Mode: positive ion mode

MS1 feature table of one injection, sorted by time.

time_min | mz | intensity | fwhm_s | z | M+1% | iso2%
12.82 | 245.886 | 1.3e1 | 5 | - | - | -
12.82 | 108.514 | 3.0e0 | 7 | - | - | -
12.83 | 532.298 | 4.1e0 | 5 | - | - | -
12.83 | 112.122 | 3.0e0 | 4 | - | - | -
12.84 | 117.966 | 1.3e1 | 3 | - | - | -
12.84 | 531.276 | 6.1e0 | 4 | - | - | -
12.84 | 117.933 | 3.0e0 | 4 | - | - | -
12.85 | 179.995 | 3.0e0 | 4 | - | - | -
12.85 | 667.162 | 3.0e0 | 4 | - | - | -
12.85 | 468.398 | 1.6e1 | 7 | - | - | -
12.85 | 153.004 | 3.0e0 | 5 | - | - | -
12.86 | 140.995 | 2.9e1 | 16 | - | - | -
12.87 | 223.990 | 2.3e1 | 3 | - | - | -
12.87 | 102.010 | 4.1e0 | 3 | - | - | -
12.87 | 166.992 | 4.1e0 | 6 | - | - | -
12.88 | 565.199 | 1.0e1 | 5 | - | - | -
12.88 | 109.525 | 6.1e0 | 3 | - | - | -
12.88 | 386.297 | 5.1e0 | 4 | - | - | -
12.89 | 110.019 | 3.5e1 | 54 | - | - | -
12.89 | 101.070 | 1.1e1 | 4 | - | - | -
12.90 | 140.953 | 1.5e1 | 6 | - | - | -
12.90 | 215.893 | 4.1e0 | 5 | - | - | -
12.90 | 243.887 | 2.9e1 | 7 | - | - | -
12.90 | 115.968 | 2.7e1 | 5 | - | - | -
12.90 | 165.989 | 2.0e1 | 17 | - | - | -
12.90 | 102.129 | 9.1e0 | 4 | - | - | -
12.90 | 438.384 | 7.1e0 | 4 | - | - | -
12.92 | 182.965 | 3.6e1 | 8 | - | - | -
12.92 | 489.262 | 8.1e0 | 6 | - | - | -
12.92 | 169.985 | 7.8e0 | 4 | - | - | -
12.94 | 282.908 | 9.1e0 | 3 | - | - | -
12.94 | 117.970 | 8.1e0 | 5 | - | - | -
12.94 | 408.376 | 7.8e0 | 3 | - | - | -
12.94 | 424.354 | 5.3e0 | 5 | - | - | -
12.94 | 110.517 | 4.1e0 | 4 | - | - | -
12.95 | 245.883 | 1.5e1 | 3 | - | - | -
12.95 | 130.965 | 1.4e1 | 7 | - | - | -
12.95 | 124.965 | 6.4e0 | 5 | - | - | -
12.96 | 241.884 | 2.9e1 | 8 | - | - | -
12.96 | 100.014 | 1.8e1 | 8 | - | - | -
12.96 | 224.995 | 4.1e0 | 3 | - | - | -
12.96 | 112.517 | 3.2e1 | 11 | - | - | -
12.96 | 186.000 | 7.1e0 | 4 | - | - | -
12.96 | 178.992 | 6.1e0 | 5 | - | - | -
12.97 | 154.964 | 1.9e1 | 6 | - | - | -
12.97 | 128.955 | 1.8e1 | 16 | - | - | -
12.97 | 137.967 | 1.2e1 | 6 | - | - | -
12.97 | 102.030 | 3.0e0 | 4 | - | - | -
12.98 | 101.008 | 1.2e1 | 8 | - | - | -
12.98 | 160.976 | 7.1e0 | 4 | - | - | -
12.98 | 487.284 | 4.1e0 | 3 | - | - | -
12.99 | 159.969 | 9.1e0 | 4 | - | - | -
12.99 | 363.314 | 8.1e0 | 4 | - | - | -
13.00 | 142.996 | 1.9e1 | 4 | - | - | -
13.00 | 101.071 | 1.2e1 | 4 | - | - | -
13.00 | 213.896 | 5.7e0 | 5 | - | - | -
13.00 | 102.506 | 5.1e0 | 2 | - | - | -
13.01 | 138.974 | 1.4e1 | 11 | - | - | -
13.01 | 149.963 | 6.3e0 | 4 | - | - | -
13.01 | 158.001 | 1.1e1 | 4 | - | - | -
13.02 | 113.015 | 3.0e1 | 17 | - | - | -
13.02 | 112.968 | 1.5e1 | 6 | - | - | -
13.02 | 109.520 | 4.1e0 | 4 | - | - | -
13.03 | 144.991 | 1.5e1 | 4 | - | - | -
13.03 | 169.975 | 5.1e0 | 4 | - | - | -
13.03 | 108.959 | 4.1e0 | 10 | - | - | -
13.03 | 128.036 | 3.0e0 | 6 | - | - | -
13.03 | 350.332 | 3.0e0 | 3 | - | - | -
13.04 | 110.519 | 7.0e0 | 8 | - | - | -
13.04 | 510.295 | 4.1e0 | 3 | - | - | -
13.04 | 619.428 | 4.1e0 | 5 | - | - | -
13.05 | 145.959 | 2.3e1 | 4 | - | - | -
13.05 | 154.974 | 2.2e1 | 2 | - | - | -
13.06 | 113.969 | 3.9e1 | 4 | - | - | -
13.06 | 337.275 | 3.4e1 | 4 | 1 | 32 | -
13.07 | 111.677 | 3.0e0 | 5 | - | - | -
13.07 | 111.980 | 9.4e0 | 8 | - | - | -
13.07 | 204.977 | 4.1e0 | 6 | - | - | -
13.07 | 449.758 | 3.0e0 | 4 | - | - | -
13.07 | 109.020 | 3.0e0 | 6 | - | - | -
13.07 | 392.275 | 3.0e0 | 4 | - | - | -
13.08 | 186.981 | 3.3e1 | 6 | - | - | -
13.09 | 142.989 | 3.1e1 | 4 | - | - | -
13.09 | 100.011 | 1.9e1 | 7 | - | - | -
13.09 | 711.500 | 3.0e0 | 2 | - | - | -
13.10 | 243.883 | 3.0e1 | 3 | - | - | -
13.10 | 145.952 | 2.4e1 | 3 | - | - | -
13.10 | 100.014 | 1.6e1 | 5 | - | - | -
13.10 | 116.979 | 4.1e0 | 4 | - | - | -
13.10 | 304.899 | 3.0e0 | 5 | - | - | -
13.11 | 241.885 | 3.3e1 | 9 | - | - | -
13.11 | 158.007 | 1.1e1 | 4 | - | - | -
13.12 | 286.902 | 6.5e0 | 4 | - | - | -
13.12 | 161.971 | 5.1e0 | 7 | - | - | -
13.12 | 463.298 | 3.0e0 | 6 | - | - | -
13.13 | 182.966 | 4.2e1 | 8 | - | - | -
13.13 | 140.470 | 4.1e0 | 3 | - | - | -
13.14 | 140.998 | 3.6e1 | 6 | - | - | -
13.15 | 141.960 | 4.0e1 | 8 | - | - | -
13.15 | 284.912 | 1.6e1 | 8 | - | - | -
13.15 | 570.469 | 7.1e0 | 5 | - | - | -
13.16 | 223.991 | 2.3e1 | 15 | - | - | -
13.16 | 158.004 | 1.4e1 | 4 | - | - | -
13.17 | 337.279 | 2.6e1 | 6 | - | - | -
13.17 | 100.009 | 1.4e1 | 6 | - | - | -
13.17 | 111.916 | 4.5e0 | 5 | - | - | -
13.17 | 114.968 | 3.0e0 | 3 | - | - | -
13.18 | 158.962 | 3.9e1 | 7 | - | - | -
13.18 | 137.961 | 9.3e0 | 6 | - | - | -
13.18 | 101.965 | 9.1e0 | 3 | - | - | -
13.18 | 202.985 | 3.0e0 | 3 | - | - | -
13.19 | 112.971 | 7.1e0 | 4 | - | - | -
13.19 | 113.520 | 6.1e0 | 8 | - | - | -
13.20 | 165.987 | 2.1e1 | 7 | - | - | -
13.20 | 142.989 | 1.5e1 | 6 | - | - | -
13.20 | 260.890 | 4.1e0 | 4 | - | - | -
13.21 | 101.069 | 1.6e1 | 9 | - | - | -
13.21 | 242.897 | 7.1e0 | 3 | - | - | -
13.22 | 109.520 | 7.1e0 | 11 | - | - | -
13.22 | 110.520 | 6.9e0 | 6 | - | - | -
13.23 | 489.161 | 4.1e0 | 4 | - | - | -
13.25 | 243.887 | 2.7e1 | 9 | - | - | -
13.26 | 125.966 | 1.2e1 | 3 | - | - | -
13.27 | 101.011 | 8.9e0 | 4 | - | - | -
13.27 | 270.602 | 7.1e0 | 3 | - | - | -
13.28 | 256.908 | 1.1e1 | 5 | - | - | -
13.28 | 117.959 | 9.3e0 | 7 | - | - | -
13.29 | 115.966 | 3.2e1 | 5 | - | - | -
13.29 | 537.189 | 2.2e1 | 5 | - | - | -
13.30 | 483.280 | 3.0e1 | 3 | - | - | -
13.30 | 274.861 | 5.3e0 | 4 | - | - | -
13.31 | 505.258 | 4.1e1 | 12 | - | - | -
13.31 | 113.967 | 2.5e1 | 3 | - | - | -
13.31 | 145.955 | 1.9e1 | 11 | - | - | -
13.32 | 165.987 | 2.0e1 | 6 | - | - | -
13.32 | 102.127 | 8.1e0 | 5 | - | - | -
13.33 | 539.185 | 4.2e1 | 9 | - | - | -
13.33 | 101.074 | 2.1e1 | 10 | - | - | -
13.33 | 100.011 | 1.9e1 | 18 | - | - | -
13.33 | 137.966 | 1.2e1 | 12 | - | - | -
13.34 | 195.993 | 7.1e0 | 3 | - | - | -
13.34 | 113.017 | 2.8e1 | 11 | - | - | -
13.34 | 241.893 | 2.6e1 | 3 | - | - | -
13.34 | 109.518 | 5.1e0 | 5 | - | - | -
13.34 | 100.955 | 4.1e0 | 3 | - | - | -
13.35 | 271.096 | 9.1e0 | 3 | - | - | -
13.35 | 102.033 | 4.1e0 | 5 | - | - | -
13.36 | 270.101 | 2.7e1 | 6 | - | - | -
13.36 | 178.995 | 9.8e0 | 6 | - | - | -
13.37 | 505.247 | 2.7e1 | 9 | - | - | -
13.37 | 111.977 | 4.6e0 | 6 | - | - | -
13.39 | 537.179 | 1.8e1 | 2 | - | - | -
13.39 | 101.010 | 9.1e0 | 9 | - | - | -
13.39 | 102.132 | 9.1e0 | 5 | - | - | -
13.39 | 540.213 | 8.1e0 | 4 | - | - | -
13.39 | 483.273 | 2.8e1 | 10 | - | - | -
13.39 | 138.971 | 1.1e1 | 5 | - | - | -
13.39 | 130.965 | 7.4e0 | 6 | - | - | -
13.39 | 102.507 | 5.1e0 | 10 | - | - | -
13.39 | 102.086 | 4.9e0 | 4 | - | - | -
13.39 | 108.964 | 3.1e0 | 6 | - | - | -
13.40 | 685.153 | 4.1e0 | 6 | - | - | -
13.41 | 186.977 | 3.7e1 | 6 | - | - | -
13.41 | 271.099 | 1.0e1 | 5 | - | - | -
13.42 | 256.924 | 1.2e1 | 5 | - | - | -
13.42 | 101.505 | 9.1e0 | 7 | - | - | -
13.42 | 163.986 | 7.1e0 | 3 | - | - | -
13.43 | 243.888 | 3.0e1 | 6 | - | - | -
13.44 | 142.987 | 2.2e1 | 4 | - | - | -
13.44 | 195.993 | 1.0e1 | 3 | - | - | -
13.45 | 140.995 | 4.2e1 | 17 | - | - | -
13.45 | 142.991 | 2.3e1 | 19 | - | - | -
13.45 | 165.986 | 1.7e1 | 6 | - | - | -
13.45 | 302.976 | 1.7e1 | 4 | - | - | -
13.45 | 282.915 | 7.1e0 | 5 | - | - | -
13.46 | 145.956 | 2.5e1 | 6 | - | - | -
13.46 | 144.983 | 1.1e1 | 5 | - | - | -
13.46 | 125.977 | 1.0e1 | 6 | - | - | -
13.46 | 112.962 | 7.8e0 | 5 | - | - | -
13.47 | 109.515 | 4.5e0 | 3 | - | - | -
13.48 | 539.186 | 3.7e1 | 4 | - | - | -
13.48 | 245.876 | 1.6e1 | 6 | - | - | -
13.49 | 113.966 | 2.7e1 | 22 | - | - | -
13.49 | 240.883 | 4.1e0 | 4 | - | - | -
13.50 | 125.972 | 1.1e1 | 6 | - | - | -
13.50 | 158.962 | 3.3e1 | 12 | - | - | -
13.50 | 483.284 | 2.0e1 | 4 | - | - | -
13.50 | 834.630 | 9.4e0 | 6 | - | - | -
13.50 | 114.077 | 6.1e0 | 3 | - | - | -
13.50 | 242.882 | 5.1e0 | 4 | - | - | -
13.52 | 241.885 | 2.5e1 | 4 | - | - | -
13.52 | 117.962 | 1.1e1 | 6 | - | - | -
13.53 | 639.172 | 1.2e1 | 5 | - | - | -
13.53 | 536.185 | 9.1e0 | 5 | - | - | -
13.53 | 125.966 | 6.1e0 | 3 | - | - | -
13.54 | 540.198 | 8.1e0 | 8 | - | - | -
13.56 | 542.212 | 5.1e0 | 5 | - | - | -
13.56 | 101.507 | 1.5e1 | 12 | - | - | -
13.56 | 224.995 | 9.1e0 | 6 | - | - | -
13.56 | 244.877 | 6.7e0 | 5 | - | - | -
13.58 | 110.018 | 2.9e1 | 16 | - | - | -
13.58 | 145.959 | 2.3e1 | 5 | - | - | -
13.58 | 128.952 | 1.1e1 | 10 | - | - | -
13.58 | 102.132 | 6.1e0 | 3 | - | - | -
13.60 | 113.015 | 2.8e1 | 13 | - | - | -
13.60 | 290.603 | 1.5e1 | 5 | - | - | -
13.61 | 284.908 | 2.1e1 | 5 | - | - | -
13.61 | 578.194 | 8.1e0 | 5 | - | - | -
13.62 | 158.966 | 2.5e1 | 5 | - | - | -
13.62 | 149.021 | 7.1e0 | 10 | - | - | -
13.62 | 213.896 | 6.1e0 | 5 | - | - | -
13.63 | 156.982 | 1.3e1 | 7 | - | - | -
13.64 | 505.256 | 2.5e1 | 7 | - | - | -
13.64 | 295.883 | 4.1e0 | 4 | - | - | -
13.64 | 391.815 | 3.0e0 | 3 | - | - | -
13.66 | 223.989 | 2.6e1 | 7 | - | - | -
13.66 | 256.923 | 1.2e1 | 4 | - | - | -
13.66 | 161.974 | 8.1e0 | 2 | - | - | -
13.67 | 483.275 | 2.1e1 | 4 | - | - | -
13.67 | 536.214 | 6.1e0 | 4 | - | - | -
13.67 | 541.178 | 1.3e1 | 6 | - | - | -
13.68 | 165.989 | 2.0e1 | 4 | - | - | -
13.68 | 117.959 | 1.2e1 | 5 | - | - | -
13.68 | 443.340 | 9.1e0 | 4 | - | - | -
13.68 | 580.207 | 5.8e0 | 3 | - | - | -
13.69 | 145.955 | 2.2e1 | 4 | - | - | -
13.69 | 100.012 | 2.0e1 | 11 | - | - | -
13.71 | 110.021 | 2.0e1 | 3 | - | - | -
13.71 | 466.262 | 1.2e1 | 4 | - | - | -
13.71 | 101.009 | 1.1e1 | 10 | - | - | -
13.72 | 115.966 | 2.8e1 | 7 | - | - | -
13.72 | 140.997 | 4.0e1 | 3 | - | - | -
13.72 | 270.098 | 1.5e1 | 4 | - | - | -
13.73 | 835.636 | 7.1e0 | 5 | - | - | -
13.75 | 483.266 | 2.1e1 | 4 | - | - | -
13.75 | 144.988 | 9.2e0 | 7 | - | - | -
13.75 | 137.963 | 9.1e0 | 3 | - | - | -
13.76 | 167.991 | 7.1e0 | 3 | - | - | -
13.77 | 110.018 | 2.5e1 | 7 | - | - | -
13.77 | 570.450 | 8.3e0 | 8 | - | - | -
13.78 | 101.073 | 1.8e1 | 9 | - | - | -
13.78 | 159.964 | 5.1e0 | 7 | - | - | -
13.79 | 144.985 | 1.3e1 | 4 | - | - | -
13.79 | 112.084 | 6.1e0 | 4 | - | - | -
13.79 | 109.519 | 5.1e0 | 5 | - | - | -
13.80 | 111.983 | 7.1e0 | 8 | - | - | -
13.80 | 314.914 | 6.1e0 | 5 | - | - | -
13.81 | 751.515 | 8.1e0 | 3 | - | - | -
13.82 | 795.531 | 1.3e1 | 6 | - | - | -
13.82 | 285.911 | 8.1e0 | 6 | - | - | -
13.82 | 110.523 | 6.1e0 | 5 | - | - | -
13.82 | 113.519 | 6.1e0 | 3 | - | - | -
13.83 | 487.344 | 6.3e0 | 4 | - | - | -
13.83 | 703.568 | 5.1e0 | 4 | - | - | -
13.83 | 246.874 | 4.1e0 | 5 | - | - | -
13.83 | 103.957 | 6.1e0 | 5 | - | - | -
13.84 | 145.959 | 2.7e1 | 6 | - | - | -
13.84 | 113.968 | 2.6e1 | 5 | - | - | -
13.84 | 256.921 | 1.4e1 | 3 | - | - | -
13.84 | 452.394 | 8.1e0 | 5 | - | - | -
13.86 | 385.295 | 8.1e0 | 4 | - | - | -
13.87 | 394.341 | 5.1e0 | 6 | - | - | -
13.88 | 137.972 | 8.5e0 | 4 | - | - | -
13.89 | 751.527 | 1.4e1 | 5 | - | - | -
13.89 | 101.008 | 7.9e0 | 3 | - | - | -
13.89 | 284.920 | 2.6e1 | 8 | - | - | -
13.90 | 245.878 | 2.1e1 | 5 | - | - | -
13.90 | 114.015 | 1.2e1 | 4 | - | - | -
13.91 | 834.615 | 1.1e1 | 3 | - | - | -
13.92 | 144.986 | 1.6e1 | 7 | - | - | -
13.92 | 286.908 | 1.3e1 | 4 | - | - | -
13.93 | 117.960 | 7.2e0 | 4 | - | - | -
13.94 | 241.887 | 3.2e1 | 5 | - | - | -
13.94 | 112.966 | 8.1e0 | 5 | - | - | -
13.94 | 142.993 | 1.9e1 | 4 | - | - | -
13.94 | 256.921 | 1.3e1 | 5 | - | - | -
13.94 | 101.507 | 1.2e1 | 10 | - | - | -
13.94 | 101.968 | 6.1e0 | 4 | - | - | -
13.94 | 201.975 | 5.1e0 | 4 | - | - | -
13.95 | 112.517 | 3.7e1 | 51 | - | - | -
13.95 | 113.016 | 3.6e1 | 32 | - | - | -
13.96 | 146.978 | 6.1e0 | 5 | - | - | -
13.96 | 596.614 | 4.1e0 | 4 | - | - | -
13.97 | 113.964 | 2.6e1 | 10 | - | - | -
13.97 | 619.430 | 7.1e0 | 6 | - | - | -
13.98 | 186.980 | 4.1e1 | 18 | - | - | -
13.99 | 160.985 | 4.1e0 | 5 | - | - | -
14.00 | 110.020 | 2.4e1 | 5 | - | - | -
14.00 | 223.995 | 2.3e1 | 3 | - | - | -
14.00 | 100.013 | 2.0e1 | 24 | - | - | -
14.00 | 165.988 | 1.9e1 | 3 | - | - | -
14.00 | 702.540 | 9.1e0 | 2 | - | - | -
14.01 | 141.956 | 2.7e1 | 8 | - | - | -
14.01 | 245.887 | 2.4e1 | 10 | - | - | -
14.02 | 241.889 | 2.9e1 | 7 | - | - | -
14.02 | 110.977 | 1.0e1 | 6 | - | - | -
14.03 | 185.994 | 1.3e1 | 5 | - | - | -
14.04 | 145.956 | 2.7e1 | 9 | - | - | -
14.04 | 158.963 | 2.6e1 | 12 | - | - | -
14.04 | 790.601 | 1.1e1 | 13 | - | - | -
14.05 | 570.461 | 1.6e1 | 8 | - | - | -
14.05 | 526.427 | 1.4e1 | 5 | - | - | -
14.06 | 114.016 | 1.2e1 | 4 | - | - | -
14.06 | 282.901 | 1.0e1 | 4 | - | - | -
14.06 | 834.604 | 9.1e0 | 3 | - | - | -
14.07 | 110.018 | 2.2e1 | 23 | - | - | -
14.08 | 142.990 | 1.7e1 | 5 | - | - | -
14.08 | 178.990 | 7.1e0 | 7 | - | - | -
14.08 | 114.964 | 4.1e0 | 4 | - | - | -
14.10 | 149.025 | 6.5e0 | 5 | - | - | -
14.11 | 279.240 | 1.5e1 | 6 | - | - | -
14.11 | 101.509 | 1.4e1 | 6 | - | - | -
14.11 | 641.106 | 8.5e0 | 7 | - | - | -
14.11 | 553.433 | 5.1e0 | 5 | - | - | -
14.11 | 245.884 | 1.8e1 | 5 | - | - | -
14.12 | 223.987 | 3.4e1 | 9 | - | - | -
14.12 | 115.966 | 2.9e1 | 24 | - | - | -
14.12 | 335.154 | 1.3e1 | 5 | - | - | -
14.12 | 538.540 | 6.1e0 | 3 | - | - | -
14.13 | 140.994 | 3.5e1 | 5 | - | - | -
14.13 | 483.287 | 1.7e1 | 3 | - | - | -
14.13 | 124.964 | 7.1e0 | 4 | - | - | -
14.14 | 448.254 | 4.2e1 | 13 | - | - | -
14.14 | 702.540 | 1.0e1 | 3 | - | - | -
14.14 | 378.366 | 9.1e0 | 6 | - | - | -
14.14 | 100.967 | 5.9e0 | 6 | - | - | -
14.15 | 284.918 | 2.4e1 | 4 | - | - | -
14.15 | 290.608 | 1.7e1 | 6 | - | - | -
14.15 | 578.188 | 1.3e1 | 4 | - | - | -
14.15 | 536.532 | 7.1e0 | 4 | - | - | -
14.15 | 965.530 | 6.1e0 | 5 | - | - | -
14.16 | 141.984 | 3.6e1 | 3 | - | - | -
14.16 | 245.880 | 1.7e1 | 4 | - | - | -
14.16 | 165.985 | 1.5e1 | 6 | - | - | -
14.16 | 256.924 | 1.0e1 | 4 | - | - | -
14.17 | 746.574 | 1.5e1 | 6 | - | - | -
14.17 | 552.556 | 6.1e0 | 2 | - | - | -
14.18 | 399.311 | 1.0e1 | 7 | - | - | -
14.19 | 541.191 | 2.4e1 | 3 | - | - | -
14.19 | 113.964 | 1.6e1 | 11 | - | - | -
14.19 | 614.470 | 1.4e1 | 4 | - | - | -
14.19 | 580.607 | 3.0e0 | 4 | - | - | -
14.20 | 117.965 | 1.2e1 | 3 | - | - | -
14.20 | 506.471 | 6.1e0 | 3 | - | - | -
14.20 | 113.514 | 6.1e0 | 6 | - | - | -
14.20 | 703.536 | 6.1e0 | 5 | - | - | -
14.20 | 527.431 | 5.1e0 | 4 | - | - | -
14.21 | 483.276 | 2.3e1 | 5 | - | - | -
14.21 | 244.892 | 1.2e1 | 8 | - | - | -
14.22 | 178.988 | 1.3e1 | 5 | - | - | -
14.22 | 648.647 | 7.6e0 | 7 | - | - | -
14.22 | 270.098 | 4.1e1 | 14 | - | - | -
14.22 | 537.192 | 1.3e1 | 4 | - | - | -
14.22 | 271.595 | 7.1e0 | 5 | - | - | -
14.23 | 163.997 | 5.1e0 | 5 | - | - | -
14.24 | 271.097 | 1.7e1 | 7 | - | - | -
14.25 | 186.978 | 4.0e1 | 8 | - | - | -
14.25 | 291.605 | 8.1e0 | 5 | - | - | -
14.26 | 165.989 | 1.7e1 | 5 | - | - | -
14.27 | 142.995 | 2.1e1 | 8 | - | - | -
14.27 | 282.908 | 9.2e0 | 3 | - | - | -
14.28 | 144.978 | 1.9e1 | 4 | - | - | -
14.28 | 312.269 | 1.1e1 | 7 | - | - | -
14.28 | 137.962 | 9.1e0 | 5 | - | - | -
14.28 | 536.536 | 7.1e0 | 5 | - | - | -
14.29 | 158.961 | 2.2e1 | 9 | - | - | -
14.29 | 240.880 | 5.1e0 | 6 | - | - | -
14.30 | 639.125 | 1.5e1 | 4 | - | - | -
14.30 | 291.907 | 8.1e0 | 4 | - | - | -
14.30 | 109.514 | 4.5e0 | 5 | - | - | -
14.31 | 241.889 | 2.4e1 | 5 | - | - | -
14.31 | 613.214 | 6.1e0 | 4 | - | - | -
14.31 | 112.411 | 5.1e0 | 4 | - | - | -
14.32 | 448.249 | 3.8e1 | 6 | - | - | -
14.32 | 485.280 | 1.3e1 | 2 | - | - | -
14.32 | 302.980 | 1.3e1 | 5 | - | - | -
14.32 | 146.980 | 1.2e1 | 8 | - | - | -
14.32 | 534.494 | 3.0e0 | 4 | - | - | -
14.33 | 606.585 | 1.0e1 | 3 | - | - | -
14.33 | 482.386 | 8.5e0 | 3 | - | - | -
14.33 | 215.897 | 5.5e0 | 3 | - | - | -
14.33 | 537.190 | 1.3e1 | 6 | - | - | -
14.33 | 408.367 | 1.0e1 | 6 | - | - | -
14.33 | 100.965 | 7.1e0 | 4 | - | - | -
14.36 | 448.262 | 4.1e1 | 7 | - | - | -
14.36 | 290.608 | 2.1e1 | 3 | - | - | -
14.36 | 540.206 | 1.7e1 | 4 | - | - | -
14.36 | 101.509 | 1.2e1 | 10 | - | - | -
14.37 | 186.982 | 3.7e1 | 4 | - | - | -
14.37 | 223.991 | 3.3e1 | 6 | - | - | -
14.37 | 115.967 | 2.7e1 | 15 | - | - | -
14.37 | 113.514 | 6.4e0 | 5 | - | - | -
14.38 | 505.255 | 3.5e1 | 6 | - | - | -
14.38 | 304.979 | 8.1e0 | 6 | - | - | -
14.38 | 246.896 | 5.1e0 | 6 | - | - | -
14.38 | 113.018 | 4.1e1 | 12 | - | - | -
14.38 | 578.185 | 1.1e1 | 3 | - | - | -
14.38 | 125.971 | 7.1e0 | 3 | - | - | -
14.38 | 468.288 | 6.1e0 | 5 | - | - | -
14.39 | 422.382 | 1.6e1 | 5 | - | - | -
